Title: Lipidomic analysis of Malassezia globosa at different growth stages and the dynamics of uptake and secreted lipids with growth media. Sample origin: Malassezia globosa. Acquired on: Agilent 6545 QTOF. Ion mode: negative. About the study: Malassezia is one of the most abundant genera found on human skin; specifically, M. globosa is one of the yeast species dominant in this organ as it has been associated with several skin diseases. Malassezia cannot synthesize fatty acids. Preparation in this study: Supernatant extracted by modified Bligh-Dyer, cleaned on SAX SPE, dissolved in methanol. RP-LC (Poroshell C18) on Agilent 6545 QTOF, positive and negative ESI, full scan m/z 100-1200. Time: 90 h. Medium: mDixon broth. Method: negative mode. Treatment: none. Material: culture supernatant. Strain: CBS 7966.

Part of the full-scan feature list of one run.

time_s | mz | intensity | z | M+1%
1461 | 116.928 | 1.6e3 | - | -
1461 | 528.452 | 1.4e3 | - | -
1461 | 218.928 | 1.4e3 | - | -
1461 | 514.325 | 1.7e3 | - | -
1461 | 428.306 | 1.2e3 | - | -
1461 | 257.938 | 1.1e3 | - | -
1461 | 572.311 | 1.0e3 | - | -
1462 | 485.317 | 2.7e3 | - | -
1462 | 461.329 | 2.2e3 | - | -
1462 | 143.901 | 1.9e3 | - | -
1463 | 299.045 | 1.7e3 | - | -
1463 | 297.244 | 1.1e3 | - | -
1463 | 502.325 | 1.1e3 | - | -
1463 | 1749.413 | 1.1e3 | - | -
1463 | 1753.410 | 1.4e3 | - | -
1464 | 713.578 | 1.2e3 | 1 | 56
1464 | 607.460 | 2.1e3 | - | -
1464 | 289.108 | 1.9e3 | - | -
1464 | 203.016 | 1.3e3 | - | -
1464 | 1751.411 | 1.7e3 | - | -
1464 | 276.059 | 1.6e3 | - | -
1464 | 304.107 | 1.4e3 | - | -
1464 | 404.103 | 1.2e3 | - | -
1464 | 685.546 | 1.0e3 | - | -
1465 | 1175.779 | 2.9e3 | 1 | 85
1465 | 277.055 | 2.4e3 | - | -
1465 | 317.107 | 1.4e3 | - | -
1465 | 202.002 | 1.2e3 | - | -
1465 | 290.072 | 1.0e3 | - | -
1465 | 260.008 | 1.0e3 | - | -
1465 | 289.058 | 2.7e3 | - | -
1465 | 274.060 | 1.6e3 | - | -
1465 | 405.100 | 1.5e3 | - | -
1465 | 1027.868 | 1.2e3 | - | -
1465 | 319.100 | 2.9e3 | - | -
1465 | 216.054 | 2.1e3 | - | -
1465 | 305.104 | 1.9e3 | - | -
1465 | 156.013 | 1.3e3 | - | -
1465 | 374.111 | 1.3e3 | - | -
1465 | 755.533 | 1.1e3 | - | -
1465 | 288.113 | 1.1e3 | - | -
1465 | 403.106 | 1.1e3 | - | -
1465 | 390.106 | 1.0e3 | - | -
1466 | 217.052 | 2.5e3 | - | -
1466 | 608.464 | 1.1e3 | - | -
1466 | 421.226 | 1.1e3 | - | -
1466 | 142.925 | 1.6e3 | - | -
1467 | 1677.392 | 1.5e3 | - | -
1467 | 1603.374 | 1.4e3 | - | -
1467 | 425.259 | 1.2e3 | - | -
1467 | 161.006 | 1.0e3 | - | -
1468 | 764.601 | 1.9e3 | 1 | 35
1468 | 132.013 | 1.8e3 | - | -
1468 | 149.009 | 2.9e3 | - | -
1468 | 116.928 | 1.7e3 | - | -
1468 | 357.015 | 1.1e3 | - | -
1469 | 381.233 | 1.4e3 | - | -
1469 | 460.334 | 1.2e3 | - | -
1469 | 490.317 | 1.1e3 | - | -
1469 | 309.174 | 1.0e3 | - | -
1469 | 415.309 | 2.0e3 | - | -
1469 | 651.467 | 1.0e3 | - | -
1469 | 487.365 | 2.0e3 | - | -
1470 | 509.317 | 2.6e3 | - | -
1470 | 373.065 | 1.6e3 | - | -
1470 | 412.312 | 1.2e3 | - | -
1470 | 501.362 | 2.7e3 | 1 | 35
1470 | 1752.411 | 1.8e3 | - | -
1470 | 1827.429 | 1.7e3 | - | -
1470 | 1749.412 | 1.0e3 | - | -
1471 | 1678.392 | 1.4e3 | - | -
1471 | 503.321 | 1.3e3 | - | -
1471 | 755.625 | 1.2e3 | 1 | 60
1471 | 340.203 | 1.1e3 | - | -
1471 | 163.062 | 1.1e3 | - | -
1471 | 1529.353 | 1.3e3 | 1 | 75
1471 | 462.316 | 9.9e2 | - | -
1471 | 1750.411 | 1.3e3 | - | -
1471 | 335.013 | 1.0e3 | - | -
1472 | 460.316 | 2.8e3 | - | -
1472 | 474.315 | 2.5e3 | - | -
1472 | 1604.373 | 1.1e3 | - | -
1472 | 502.324 | 1.1e3 | - | -
1472 | 132.867 | 2.1e3 | - | -
1473 | 315.076 | 1.8e3 | - | -
1473 | 314.080 | 2.4e3 | - | -
1473 | 239.076 | 1.1e3 | - | -
1473 | 713.623 | 1.9e3 | - | -
1474 | 319.101 | 2.7e3 | - | -
1474 | 217.053 | 2.6e3 | - | -
1474 | 165.001 | 1.7e3 | - | -
1474 | 202.999 | 1.6e3 | - | -
1474 | 288.112 | 1.1e3 | - | -
1474 | 263.059 | 1.0e3 | - | -
1474 | 318.104 | 2.5e3 | - | -
1474 | 173.061 | 2.0e3 | - | -
1474 | 264.056 | 1.8e3 | - | -
1474 | 190.004 | 1.8e3 | - | -
1474 | 172.064 | 1.6e3 | - | -
1474 | 405.099 | 1.5e3 | - | -
1474 | 304.107 | 1.5e3 | - | -
1474 | 146.991 | 1.3e3 | - | -
1474 | 247.061 | 1.3e3 | - | -
1474 | 265.052 | 2.8e3 | - | -
1474 | 200.060 | 1.8e3 | - | -
1474 | 204.018 | 1.7e3 | - | -
1474 | 199.060 | 1.1e3 | - | -
1475 | 113.003 | 2.5e3 | - | -
1475 | 117.000 | 2.0e3 | - | -
1475 | 303.055 | 1.9e3 | - | -
1475 | 128.002 | 1.7e3 | - | -
1475 | 305.104 | 1.5e3 | - | -
1475 | 458.306 | 1.6e3 | - | -
1475 | 289.108 | 1.4e3 | - | -
1475 | 403.107 | 1.0e3 | - | -
1476 | 147.009 | 2.1e3 | - | -
1476 | 404.103 | 1.8e3 | - | -
1476 | 129.003 | 1.0e3 | - | -
1476 | 372.067 | 2.0e3 | - | -
1476 | 241.057 | 1.9e3 | - | -
1476 | 457.321 | 1.5e3 | - | -
1476 | 230.050 | 1.0e3 | - | -
1477 | 953.664 | 1.5e3 | 1 | 75
1477 | 236.106 | 1.2e3 | - | -
1477 | 429.305 | 1.2e3 | - | -
1477 | 167.038 | 1.2e3 | - | -
1477 | 461.327 | 1.7e3 | - | -
1477 | 510.319 | 1.3e3 | - | -
1477 | 412.311 | 1.2e3 | - | -
1478 | 166.042 | 1.7e3 | - | -
1478 | 414.310 | 1.5e3 | - | -
1478 | 233.008 | 1.2e3 | - | -
1479 | 501.362 | 2.1e3 | - | -
1479 | 489.318 | 1.8e3 | - | -
1479 | 257.937 | 1.1e3 | - | -
1479 | 240.061 | 3.0e3 | - | -
1479 | 415.309 | 1.9e3 | - | -
1479 | 242.176 | 1.7e3 | - | -
1479 | 454.291 | 1.6e3 | - | -
1479 | 163.003 | 1.1e3 | - | -
1479 | 730.621 | 2.4e3 | - | -
1479 | 701.586 | 1.3e3 | - | -
1479 | 1121.972 | 1.1e3 | - | -
1479 | 500.365 | 1.1e3 | - | -
1479 | 514.325 | 1.0e3 | - | -
1480 | 951.827 | 2.4e3 | 1 | 64
1480 | 202.002 | 1.2e3 | - | -
1480 | 1037.827 | 1.1e3 | 1 | 59
1480 | 146.012 | 1.1e3 | - | -
1480 | 994.837 | 1.1e3 | - | -
1481 | 288.112 | 1.2e3 | - | -
1481 | 374.111 | 1.2e3 | - | -
1481 | 404.103 | 1.2e3 | - | -
1481 | 129.054 | 1.1e3 | - | -
1482 | 265.052 | 2.6e3 | - | -
1482 | 139.007 | 2.2e3 | - | -
1482 | 200.059 | 1.9e3 | - | -
1482 | 132.995 | 1.1e3 | - | -
1482 | 305.104 | 1.7e3 | - | -
1482 | 292.055 | 1.3e3 | - | -
1482 | 118.996 | 1.2e3 | - | -
1482 | 247.062 | 1.3e3 | - | -
1483 | 103.002 | 3.2e3 | - | -
1483 | 747.619 | 1.4e3 | - | -
1483 | 709.648 | 1.3e3 | - | -
1483 | 449.295 | 1.2e3 | - | -
1483 | 299.260 | 1.1e3 | - | -
1484 | 415.317 | 2.0e3 | - | -
1484 | 461.329 | 1.3e3 | - | -
1484 | 488.313 | 2.5e3 | 1 | 50
1484 | 298.049 | 2.3e3 | - | -
1484 | 416.324 | 1.2e3 | - | -
1485 | 337.207 | 2.4e3 | - | -
1485 | 487.365 | 1.7e3 | - | -
1485 | 495.301 | 1.1e3 | - | -
1485 | 460.336 | 1.0e3 | - | -
1485 | 446.318 | 1.1e3 | - | -
1485 | 357.986 | 1.0e3 | - | -
1485 | 551.256 | 1.0e3 | - | -
1486 | 292.056 | 1.8e3 | 1 | 26
1486 | 289.109 | 1.7e3 | - | -
1486 | 220.053 | 1.1e3 | - | -
1487 | 319.100 | 2.6e3 | - | -
1487 | 318.103 | 2.5e3 | - | -
1487 | 305.104 | 1.4e3 | - | -
1487 | 317.107 | 1.1e3 | - | -
1487 | 304.107 | 1.3e3 | - | -
1488 | 232.013 | 1.2e3 | - | -
1488 | 102.061 | 1.1e3 | - | -
1488 | 375.108 | 1.1e3 | - | -
1488 | 218.993 | 1.1e3 | - | -
1489 | 104.001 | 1.7e3 | - | -
1489 | 102.005 | 1.4e3 | - | -
1489 | 454.292 | 1.6e3 | - | -
1489 | 170.833 | 1.1e3 | - | -
1489 | 485.316 | 1.1e3 | - | -
1490 | 488.313 | 2.3e3 | - | -
1490 | 399.312 | 1.0e3 | - | -
1490 | 725.643 | 1.7e3 | - | -
1491 | 305.104 | 1.8e3 | - | -
1491 | 216.054 | 1.3e3 | - | -
1491 | 161.005 | 1.2e3 | - | -
1491 | 201.056 | 1.9e3 | - | -
1491 | 173.061 | 1.8e3 | - | -
1491 | 172.064 | 1.5e3 | - | -
1492 | 134.894 | 1.3e3 | - | -
1492 | 288.112 | 1.1e3 | - | -
1492 | 276.058 | 2.5e3 | - | -
1493 | 132.014 | 2.1e3 | - | -
1493 | 129.020 | 1.6e3 | - | -
1494 | 486.314 | 1.8e3 | - | -
1494 | 112.007 | 1.8e3 | - | -
1494 | 146.012 | 1.3e3 | - | -
1494 | 308.041 | 9.9e2 | - | -
1495 | 307.046 | 1.0e3 | - | -
1495 | 191.015 | 1.8e3 | - | -
1496 | 161.063 | 1.3e3 | - | -
1496 | 288.113 | 1.2e3 | - | -
1496 | 205.014 | 2.0e3 | - | -
1498 | 726.647 | 1.0e3 | - | -
1498 | 216.054 | 1.6e3 | - | -
1498 | 206.056 | 1.4e3 | - | -
1499 | 260.008 | 1.0e3 | - | -
1499 | 128.999 | 2.4e3 | - | -
1499 | 157.014 | 1.7e3 | - | -
1499 | 107.012 | 1.0e3 | - | -
1499 | 304.107 | 1.6e3 | - | -
1499 | 292.055 | 1.4e3 | - | -
1500 | 177.002 | 1.0e3 | - | -
1502 | 1036.996 | 1.2e3 | - | -
1502 | 305.104 | 1.6e3 | - | -
1506 | 133.011 | 2.3e3 | - | -
1506 | 274.060 | 1.1e3 | - | -
1507 | 158.975 | 1.0e3 | - | -
1508 | 104.021 | 2.5e3 | - | -
1509 | 129.002 | 1.3e3 | - | -
1509 | 415.318 | 1.3e3 | - | -
1510 | 174.007 | 1.2e3 | - | -
1511 | 225.026 | 1.0e3 | - | -
1511 | 104.997 | 3.1e3 | - | -
1515 | 117.000 | 1.5e3 | - | -
1516 | 955.971 | 1.6e3 | - | -
1517 | 202.999 | 1.6e3 | - | -
1517 | 206.056 | 1.2e3 | - | -
1517 | 161.063 | 1.4e3 | - | -
1517 | 415.321 | 1.0e3 | - | -
1520 | 272.984 | 1.2e3 | - | -
1520 | 175.003 | 1.6e3 | - | -
1521 | 201.056 | 1.2e3 | - | -
1522 | 114.005 | 1.1e3 | - | -
1522 | 104.001 | 1.4e3 | - | -
1523 | 429.268 | 1.2e3 | - | -
1523 | 357.987 | 1.2e3 | - | -
1524 | 217.054 | 1.4e3 | - | -
1525 | 358.983 | 1.1e3 | - | -
1525 | 1036.994 | 1.0e3 | - | -
1526 | 103.057 | 2.6e3 | - | -
1526 | 217.051 | 1.1e3 | - | -
1527 | 102.957 | 1.4e3 | - | -
1530 | 149.010 | 1.9e3 | - | -
1531 | 114.005 | 1.3e3 | - | -
1532 | 305.048 | 1.5e3 | - | -
1532 | 132.014 | 1.3e3 | - | -
1532 | 169.834 | 1.2e3 | - | -
1533 | 187.004 | 1.3e3 | - | -
1534 | 274.061 | 1.1e3 | - | -
1534 | 206.056 | 1.0e3 | - | -
1535 | 131.052 | 1.0e3 | - | -
1536 | 157.015 | 1.2e3 | - | -
1536 | 143.900 | 1.1e3 | - | -
1537 | 415.313 | 1.3e3 | - | -
1538 | 275.057 | 1.1e3 | - | -
1539 | 177.001 | 1.2e3 | - | -
1540 | 115.002 | 1.9e3 | - | -
1541 | 186.007 | 1.3e3 | - | -
1542 | 136.862 | 1.4e3 | - | -
1542 | 112.007 | 1.2e3 | - | -
1543 | 161.063 | 1.5e3 | - | -
1544 | 134.895 | 1.3e3 | - | -
1548 | 415.315 | 1.4e3 | - | -
1548 | 113.002 | 1.8e3 | - | -
1548 | 488.309 | 1.0e3 | - | -
1549 | 316.948 | 1.7e3 | - | -
1551 | 265.148 | 1.0e3 | - | -
1551 | 415.308 | 1.0e3 | - | -
1551 | 129.003 | 1.2e3 | - | -
1552 | 113.004 | 1.3e3 | - | -
1552 | 232.012 | 1.1e3 | - | -
1554 | 217.053 | 1.1e3 | - | -
1554 | 272.985 | 1.2e3 | - | -
1555 | 415.315 | 1.2e3 | - | -
1556 | 134.894 | 1.3e3 | - | -
1557 | 171.830 | 1.2e3 | - | -
1559 | 104.001 | 1.2e3 | - | -
1559 | 415.311 | 2.0e3 | - | -
1559 | 173.061 | 1.2e3 | - | -
1559 | 187.003 | 1.6e3 | - | -
1560 | 129.021 | 1.1e3 | - | -
1560 | 203.001 | 1.0e3 | - | -
1561 | 165.001 | 1.0e3 | - | -
1561 | 113.989 | 1.1e3 | - | -
1562 | 132.867 | 3.1e3 | - | -
1563 | 357.985 | 1.0e3 | - | -
1563 | 315.079 | 9.9e2 | - | -
1565 | 265.053 | 1.2e3 | - | -
1567 | 217.055 | 1.1e3 | - | -
1568 | 284.268 | 1.0e3 | - | -
1569 | 102.957 | 1.2e3 | - | -
1570 | 157.015 | 1.0e3 | - | -
1570 | 384.935 | 1.6e3 | - | -
1571 | 415.316 | 1.5e3 | - | -
1571 | 982.989 | 1.3e3 | - | -
1571 | 191.015 | 1.0e3 | - | -
1572 | 128.999 | 1.7e3 | - | -
1573 | 358.983 | 1.1e3 | - | -
1573 | 149.009 | 1.7e3 | - | -
1575 | 104.001 | 1.5e3 | - | -
1577 | 357.987 | 1.0e3 | - | -
1578 | 487.365 | 1.6e3 | - | -
1578 | 104.021 | 1.5e3 | - | -
1578 | 415.318 | 1.1e3 | - | -
1579 | 456.302 | 1.0e3 | - | -
1579 | 119.052 | 1.0e3 | - | -
1580 | 144.052 | 1.4e3 | - | -
1581 | 169.834 | 1.2e3 | - | -
1582 | 315.077 | 1.2e3 | - | -
1582 | 241.057 | 1.2e3 | - | -
1583 | 459.315 | 1.1e3 | - | -
1584 | 180.973 | 1.3e3 | - | -
1584 | 129.003 | 1.2e3 | - | -
1584 | 136.862 | 1.2e3 | - | -
1584 | 315.074 | 1.2e3 | - | -
1584 | 306.919 | 1.1e3 | - | -
1585 | 132.013 | 1.6e3 | - | -
1585 | 149.009 | 1.4e3 | - | -
1585 | 1036.993 | 1.1e3 | - | -
1586 | 128.999 | 1.8e3 | - | -
1586 | 429.269 | 1.4e3 | - | -
1587 | 415.310 | 1.7e3 | - | -
1587 | 104.021 | 1.6e3 | - | -
1588 | 762.603 | 1.2e3 | - | -
1589 | 493.340 | 1.0e3 | - | -
1589 | 458.315 | 1.2e3 | - | -
1590 | 415.315 | 1.6e3 | - | -
1591 | 102.957 | 1.0e3 | - | -
1592 | 314.080 | 1.3e3 | - | -
1592 | 191.015 | 9.9e2 | - | -
1593 | 242.177 | 1.1e3 | - | -
1593 | 166.041 | 1.2e3 | - | -
1595 | 248.961 | 3.0e3 | - | -
1596 | 170.833 | 1.1e3 | - | -
1596 | 186.008 | 1.1e3 | - | -
1597 | 167.836 | 1.0e3 | - | -
1598 | 129.976 | 1.3e3 | - | -
1598 | 102.957 | 1.2e3 | - | -
1598 | 224.029 | 1.2e3 | - | -
1598 | 115.001 | 2.0e3 | - | -
1598 | 452.922 | 1.5e3 | - | -
1599 | 134.865 | 2.6e3 | - | -
1599 | 510.320 | 1.4e3 | 1 | 22
1599 | 358.983 | 1.1e3 | - | -
1599 | 119.052 | 1.2e3 | - | -
1600 | 566.382 | 1.9e3 | - | -
1600 | 139.007 | 1.6e3 | - | -
1601 | 202.999 | 1.1e3 | - | -
1603 | 384.251 | 1.0e3 | - | -
1604 | 488.369 | 1.1e3 | - | -
1604 | 147.009 | 1.5e3 | - | -
1606 | 457.300 | 1.8e3 | - | -
1606 | 186.007 | 1.2e3 | - | -
1606 | 429.269 | 1.2e3 | - | -
1606 | 444.322 | 1.1e3 | - | -
1607 | 416.324 | 1.6e3 | - | -
1608 | 454.292 | 1.4e3 | - | -
1608 | 520.910 | 1.2e3 | - | -
1609 | 500.365 | 1.2e3 | - | -
1609 | 461.328 | 1.5e3 | - | -
1609 | 413.310 | 1.5e3 | - | -
1609 | 1027.869 | 1.1e3 | - | -
1609 | 657.394 | 1.0e3 | - | -
1610 | 471.382 | 2.1e3 | - | -
1610 | 761.600 | 1.5e3 | - | -
1610 | 415.315 | 2.4e3 | - | -
1610 | 501.362 | 2.1e3 | 1 | 37
1610 | 458.317 | 2.4e3 | - | -
1611 | 443.351 | 2.5e3 | - | -
1611 | 337.207 | 1.6e3 | - | -
1611 | 232.012 | 1.3e3 | - | -
1611 | 460.334 | 1.2e3 | - | -
1611 | 414.311 | 1.0e3 | - | -
1612 | 487.363 | 2.5e3 | - | -
1612 | 474.315 | 2.0e3 | - | -
1613 | 203.019 | 1.1e3 | - | -
1613 | 339.201 | 3.1e3 | - | -
1614 | 291.050 | 1.6e3 | - | -
1614 | 116.928 | 3.1e3 | - | -
1614 | 134.894 | 1.9e3 | - | -
1615 | 472.316 | 1.7e3 | - | -
1615 | 500.310 | 1.2e3 | - | -
1616 | 487.354 | 3.0e3 | - | -
